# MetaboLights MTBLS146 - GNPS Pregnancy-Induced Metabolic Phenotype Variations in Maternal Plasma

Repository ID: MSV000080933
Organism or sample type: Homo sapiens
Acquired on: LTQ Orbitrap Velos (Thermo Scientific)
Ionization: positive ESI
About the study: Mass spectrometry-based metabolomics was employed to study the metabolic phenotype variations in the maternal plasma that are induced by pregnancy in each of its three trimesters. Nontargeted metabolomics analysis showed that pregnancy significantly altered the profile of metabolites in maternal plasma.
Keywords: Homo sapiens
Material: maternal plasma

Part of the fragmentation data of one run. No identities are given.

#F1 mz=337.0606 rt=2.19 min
203.0818 999
247.1126 974
204.0312 744
279.1308 724
217.0793 679
233.0994 227
175.0531 215
291.1160 170
293.1559 119
221.1010 116
275.1160 90
138.1177 76
132.0430 75
146.0549 54
178.0305 51

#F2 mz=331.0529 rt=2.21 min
287.1218 999
269.0792 264
225.0430 128

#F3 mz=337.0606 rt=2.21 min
203.1134 999
247.1073 915
204.0205 696
279.1417 647
217.0635 647
175.0812 221
233.0728 214
291.1086 137
221.1039 125
293.1248 111
132.0609 85
275.1187 73
138.0804 67
146.1512 54

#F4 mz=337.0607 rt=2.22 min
203.0779 999
247.1227 991
204.0068 766
279.1035 666
217.0721 664
175.0471 249
233.0770 229
291.1162 147
221.0907 131
293.1474 124
275.1202 72
138.0783 70
132.0316 69

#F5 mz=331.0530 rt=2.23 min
287.1438 999
269.1382 259
225.1143 100

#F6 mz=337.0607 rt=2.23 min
203.0710 999
247.1335 956
204.0227 746
217.0895 695
279.1192 667
175.0853 245
233.0604 178
291.1057 145
293.1556 140
221.0930 126
132.0375 77
138.1109 75
275.2422 69
146.1313 47

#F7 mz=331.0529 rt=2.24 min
287.1551 999
269.1496 290
225.0966 121

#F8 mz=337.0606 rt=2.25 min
247.1046 999
203.1139 994
204.0546 727
217.0968 657
279.1444 645
233.1022 215
175.0825 213
291.1659 146
293.1952 121
221.1151 119
132.0659 78
138.0999 77
275.1278 58
178.0622 44
146.0577 42

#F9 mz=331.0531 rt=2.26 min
287.1168 999
269.0975 285
225.0927 101
287.7682 50

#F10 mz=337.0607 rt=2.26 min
203.0839 999
247.1099 975
204.0265 725
217.0796 679
279.1223 677
175.0774 232
233.0798 196
291.0748 153
221.1080 119
293.1024 109
132.0309 73
275.1307 70
138.1060 65
146.0357 47
178.0461 44

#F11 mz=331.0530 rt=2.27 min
287.1388 999
269.1049 278
225.0564 116

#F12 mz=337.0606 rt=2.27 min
203.0723 999
247.1132 914
204.0039 716
217.0566 630
279.0857 613
175.0693 220
233.0523 189
291.1211 158
221.0707 123
293.1358 112
132.0440 78
138.0854 67
275.1204 63
146.1332 40

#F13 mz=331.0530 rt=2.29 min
287.1194 999
269.1069 252
225.0813 108

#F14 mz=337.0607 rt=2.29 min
203.0969 999
247.1301 954
204.0323 720
217.0663 641
279.1207 636
175.0782 232
233.1036 217
291.0707 148
221.1056 116
293.1288 116
275.1589 72
132.0310 64
138.1075 58
146.0372 41

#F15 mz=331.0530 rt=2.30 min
287.1418 999
269.1284 284
225.0764 110

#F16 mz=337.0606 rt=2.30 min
203.1177 999
247.1519 948
204.0386 717
217.1221 685
279.1268 639
175.1072 228
233.1151 212
291.1570 159
221.1361 125
293.1612 122
132.0865 71
138.1120 65
275.1545 53
146.1150 41
178.0933 41

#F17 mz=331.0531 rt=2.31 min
287.1682 999
269.0974 250
225.0739 132

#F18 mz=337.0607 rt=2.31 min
203.1182 999
247.1307 897
204.0487 692
217.1231 675
279.1282 653
175.0927 235
233.1434 203
291.1549 167
293.1974 115
221.1247 109
132.0940 79
138.1224 70
275.1622 63
146.0822 47

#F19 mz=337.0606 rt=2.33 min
203.0658 999
247.0801 934
204.0029 736
279.0950 680
217.0792 666
175.0553 225
233.0578 199
291.0770 159
293.1427 132
221.0949 126
132.0088 81
138.0811 74
275.1056 65
178.0045 52
146.0351 41
235.0572 41

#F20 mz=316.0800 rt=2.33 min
239.1489 999
256.2078 354
271.1668 349
138.1804 326
253.1952 311
211.1263 310
258.1587 234
154.1494 216
195.1362 177
225.1777 165
156.1509 161
183.0962 131
181.1936 118
163.2096 99
255.2257 94
213.1526 93
207.1566 90
240.1499 74
168.1453 65
199.1079 51
212.1342 45

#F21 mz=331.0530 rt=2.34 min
287.1116 999
269.0944 238
225.1014 121

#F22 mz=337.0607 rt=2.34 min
203.0918 999
247.1360 972
204.0471 728
217.0930 659
279.1494 639
175.0822 231
233.1135 209
291.1509 169
293.1172 122
221.1158 122
132.0693 79
138.1817 73
275.1667 72
146.0887 40

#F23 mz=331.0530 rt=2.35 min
287.0970 999
269.0894 281
225.0395 113

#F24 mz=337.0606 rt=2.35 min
203.0919 999
247.1195 954
204.0256 734
279.1322 653
217.0968 650
175.0859 224
233.0684 185
291.1195 152
293.1731 130
221.1098 122
132.0709 75
275.1538 70
138.1105 67

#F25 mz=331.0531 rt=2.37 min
287.1066 999
269.0923 273
225.0659 126

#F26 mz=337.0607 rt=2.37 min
203.1172 999
247.1283 924
204.0483 669
279.1584 607
217.0989 603
175.0769 222
233.1284 207
291.1371 137
221.1363 115
293.1993 107
132.0970 75
275.1546 70
138.1076 60
146.0497 41
178.0726 41

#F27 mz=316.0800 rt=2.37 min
239.1391 999
256.2606 390
271.1404 349
253.2147 331
211.1233 281
154.1031 215
195.1214 175
258.1389 173
156.1596 161
225.1665 137
255.2482 100
183.0734 92
207.1010 84
213.1440 83
163.2141 83
168.1300 67
240.1119 65
199.1186 45
297.1338 44

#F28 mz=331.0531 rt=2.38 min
287.1430 999
269.1194 249
225.0852 111

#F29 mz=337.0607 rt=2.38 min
203.1211 999
247.1331 973
204.0437 724
279.1401 673
217.1028 645
175.0950 235
233.0995 204
291.1061 161
221.0860 118
293.1461 116
138.1327 76
132.0620 72
275.1115 64
160.0778 41

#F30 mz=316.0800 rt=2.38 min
239.1727 999
256.2088 378
271.1521 376
253.2266 318
138.1700 315
211.1582 314
258.1713 313
154.1493 211
156.1649 178
136.1713 175
195.1158 172
225.1748 161
183.0930 160
181.2040 128
255.2170 102
213.1475 96
163.1836 95
240.1688 89
207.1473 84
168.1549 80
212.1341 58
199.0952 48

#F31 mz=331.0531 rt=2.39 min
287.1201 999
269.0666 266
225.0645 125

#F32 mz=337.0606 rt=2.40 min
203.1267 999
247.1442 966
204.0425 671
217.1169 660
279.1611 642
233.1474 219
175.1068 218
291.1381 139
293.1937 123
221.1108 117
132.0680 77
275.1298 68
178.0791 43
146.0872 42
160.0790 41

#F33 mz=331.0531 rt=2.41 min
287.1600 999
269.0972 298
225.0846 117

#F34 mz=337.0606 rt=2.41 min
203.1162 999
247.1255 949
204.0359 681
217.1151 659
279.1246 652
175.1047 228
233.1064 200
291.1397 154
293.1868 124
221.1054 121
132.0968 84
275.1635 77
138.1030 64
146.0686 42
178.0370 41

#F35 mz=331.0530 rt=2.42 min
287.1278 999
269.1189 256
225.0759 114

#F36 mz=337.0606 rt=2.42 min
203.1061 999
247.0971 987
204.0195 735
279.1170 665
217.0912 664
175.1021 228
233.0822 202
291.1364 171
293.1480 135
221.0942 133
275.1556 76
132.0347 69
138.1063 62
146.0645 44
178.0558 42

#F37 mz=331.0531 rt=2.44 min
287.1124 999
269.0970 270
225.0326 124

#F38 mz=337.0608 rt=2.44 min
203.0827 999
247.1053 897
204.0249 698
217.0798 622
279.1177 619
175.0921 239
233.1065 184
291.0926 164
293.1434 122
221.0940 120
138.1014 70
132.0277 63
275.1142 60
146.0408 40

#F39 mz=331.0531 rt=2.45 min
287.1649 999
269.1234 280
225.0649 128

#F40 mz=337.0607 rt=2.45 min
203.0723 999
247.0963 933
204.0113 691
217.0635 619
279.1123 598
175.0649 208
233.0745 194
291.1090 141
221.0855 128
293.1183 110
138.0829 74
132.0212 69
275.0584 64
146.0856 43

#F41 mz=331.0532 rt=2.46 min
287.1395 999
269.1406 304
225.0994 121
287.7573 51

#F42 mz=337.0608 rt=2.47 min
203.1355 999
247.1240 928
204.0354 705
217.1240 634
279.1597 630
175.1146 230
233.0880 187
291.0901 145
293.1581 124
221.1269 118
132.0659 80
138.1095 68
275.1429 67
178.0544 46

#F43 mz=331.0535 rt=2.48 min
287.1472 999
269.1341 266
225.0676 113

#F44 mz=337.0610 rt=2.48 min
203.0918 999
247.1195 912
204.0229 708
279.1306 678
217.1028 641
175.0907 213
233.0980 204
291.1231 153
293.1810 132
221.0671 124
138.0858 73
132.0301 70
275.1578 65
146.0384 44
178.0277 41

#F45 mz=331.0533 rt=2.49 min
287.1551 999
269.0954 285
225.0955 120

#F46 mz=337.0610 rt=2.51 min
203.1211 999
247.1399 991
204.0469 731
217.1174 656
279.1541 655
175.0944 239
233.1105 210
291.1292 183
293.1919 142
221.1150 121
132.0900 80
138.1069 79
275.1450 73
146.1133 47
178.0009 42

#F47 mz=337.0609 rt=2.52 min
203.0949 999
247.1020 910
204.0581 707
279.1459 649
217.1003 633
175.0773 221
233.0806 216
291.1036 160
221.0757 120
293.1340 119
275.1457 75
138.1050 66
132.0726 64
146.0401 46
178.0487 41

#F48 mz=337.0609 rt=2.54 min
203.1565 999
247.1618 921
204.0839 689
279.1759 664
217.1348 658
175.1061 208
233.1713 198
291.1740 164
293.2134 123
221.1534 117
132.0958 75
275.1612 71
138.1467 71
160.1173 40

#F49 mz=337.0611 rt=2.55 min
203.1091 999
247.1177 945
204.0454 687
217.1045 655
279.1508 637
175.0859 235
233.1127 205
291.1147 165
293.1522 136
221.0756 106
132.0477 64
138.1115 63
275.1198 61
235.1409 41

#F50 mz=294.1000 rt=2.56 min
160.0809 999
161.0366 931
132.0989 178
248.1133 146
133.0731 121
247.1384 61

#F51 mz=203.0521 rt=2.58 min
185.0509 999
143.0383 719
158.1734 568
175.0430 454
172.2173 356
116.1100 312
129.1423 303
147.1714 290
157.0894 221
159.1716 197
115.1393 187
186.1903 179
171.1189 172
113.0416 167
131.1317 151
135.0318 148
160.0718 146
105.0715 117
188.1822 103
70.0690 88
130.1209 88
132.0883 81

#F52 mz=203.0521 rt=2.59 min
185.0299 999
116.1301 500
143.1184 444
158.1975 396
172.1564 367
161.2103 351
175.1143 299
118.0948 291
159.1377 268
160.1040 239
157.0712 233
133.1191 220
147.1802 184
114.1178 170
134.9627 166
186.1200 142
129.1080 122
130.0819 121
113.0745 117
150.0763 82
131.0676 81
171.1171 79

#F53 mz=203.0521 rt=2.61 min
185.0411 999
172.1069 355
115.9315 286
143.0823 275
158.1105 207
118.1093 201
157.0534 172
160.0101 136
88.0473 123
129.1331 105
186.0902 103
130.1181 103
161.1662 100
150.0104 86
135.0993 79
131.0376 75
147.1835 73
113.1391 71
170.9712 68
173.1024 62
146.1115 59
71.9634 56

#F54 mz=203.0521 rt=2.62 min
185.0918 999
175.2139 469
172.1102 370
159.0717 340
143.0724 333
157.1441 289
118.1136 273
158.1556 270
116.0769 242
100.0943 235
147.1504 227
160.1227 157
129.0607 148
161.1358 133
170.9809 125
186.0636 125
130.1594 111
83.1092 97
102.1140 84
150.0457 83
146.1269 81
119.0514 72

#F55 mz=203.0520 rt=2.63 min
185.0558 999
143.1106 623
157.1454 561
175.1286 507
172.1653 402
116.1318 333
133.1738 326
88.0966 307
161.1940 188
159.0940 185
113.1526 165
174.1988 165
135.0849 163
171.0952 156
160.1680 153
125.1400 140
186.1033 136
131.1569 126
130.1041 105
147.1461 99
114.1187 86
132.0016 82

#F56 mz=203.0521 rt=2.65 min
185.0818 999
143.0494 579
157.0148 390
116.1399 375
172.1567 352
158.0855 292
175.1208 277
160.1894 263
147.1612 248
161.1525 220
159.0663 208
186.0876 189
125.1689 180
131.0814 125
115.1573 111
146.0991 90
88.1082 83
188.0973 80
129.1651 72
165.0395 70
173.1159 64
135.0594 57

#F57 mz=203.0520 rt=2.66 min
185.1495 999
175.0063 309
116.1063 277
143.0388 245
160.1267 235
158.0018 228
157.0803 197
161.1650 184
118.0141 184
159.0617 182
172.1050 159
147.1702 150
100.0632 126
113.0787 108
133.1358 104
88.0889 94
115.1175 94
186.0617 89
167.1644 85
72.0929 82
171.1159 79
129.1479 73

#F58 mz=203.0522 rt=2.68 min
185.1250 999
143.1638 400
175.1055 348
172.1561 299
118.0647 259
157.1638 258
158.1866 247
161.1804 175
171.1748 110
113.1169 94
121.1465 86
186.0920 79
126.1285 68
131.1068 59
149.1344 53
175.9871 52
173.1689 47
135.0111 44
147.1629 43

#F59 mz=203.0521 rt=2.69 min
185.0912 999
175.1683 419
143.1170 336
159.0311 288
158.1547 251
172.1952 244
157.1475 206
160.1133 201
186.1157 171
145.1680 128
171.1076 94
133.1779 93
72.1018 86
173.1828 75
150.1389 65
131.0809 58
113.1064 52
180.1179 52

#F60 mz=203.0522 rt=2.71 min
185.0778 999
175.1460 431
143.1777 297
172.1884 287
157.0576 282
186.0783 238
129.0494 194
160.1501 189
133.1227 145
171.1732 138
161.0489 112
113.0948 107
135.0389 104
125.1590 100
115.1520 93
159.1013 92
150.1542 72
145.1139 63
131.0867 60
83.0754 48
144.1840 42

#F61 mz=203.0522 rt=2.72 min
185.0729 999
143.0656 457
158.1545 430
157.0244 391
175.0755 330
172.1516 330
159.1079 314
118.0660 230
133.0882 220
125.1668 178
116.0465 170
129.1430 166
171.1342 123
121.1217 109
72.0838 105
160.1834 95
186.1175 91
88.0856 90
161.0605 86
131.0525 83
113.0677 62
117.1472 49

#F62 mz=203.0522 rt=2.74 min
185.1216 999
175.2009 361
143.0723 308
172.1771 288
157.0748 236
116.1229 234
129.1554 159
147.1049 153
159.1352 149
161.0718 147
118.0790 142
186.1926 122
160.1184 111
130.1260 94
125.1591 93
133.1543 90
131.0989 80
171.1725 80
113.0884 66
126.1628 65
150.1362 60
135.0078 58

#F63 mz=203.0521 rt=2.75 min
185.0782 999
175.1030 333
143.0774 321
118.1382 296
172.0903 272
157.0184 254
158.1802 242
100.1360 242
116.1317 219
159.1605 159
113.0333 159
173.0872 117
150.1266 113
161.1505 101
160.1447 101
133.1551 83
121.1084 79
186.2119 68
72.0983 67
171.1393 66
167.1066 54
135.0545 54
